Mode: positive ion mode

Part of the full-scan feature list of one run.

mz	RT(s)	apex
856.631	174	4.7e3
856.887	174	4.5e3
573.493	174	3.7e3
685.313	174	3.7e3
566.106	174	3.4e3
605.593	174	3.3e3
629.858	174	3.1e3
686.114	174	3.1e3
941.823	174	3.0e3
508.230	174	2.9e3
671.950	174	2.8e3
573.294	174	5.3e3
503.304	174	4.0e3
504.089	174	3.8e3
629.608	174	3.7e3
716.112	174	3.7e3
445.261	174	3.5e3
503.687	174	3.3e3
672.354	174	2.8e3
249.915	174	2.4e3
525.286	175	1.3e4
438.586	175	5.3e3
657.373	175	3.8e3
445.008	175	3.1e3
845.506	175	2.9e3
442.232	175	4.2e3
295.157	175	3.2e3
493.487	175	2.5e3
494.276	175	1.0e4
308.126	175	8.4e3
329.856	175	6.6e3
493.236	175	3.2e3
212.119	176	7.6e3
573.641	176	4.1e3
145.005	176	2.8e3
603.996	176	2.7e3
331.650	176	2.5e3
471.760	176	7.2e3
705.392	176	6.1e3
282.907	176	4.0e3
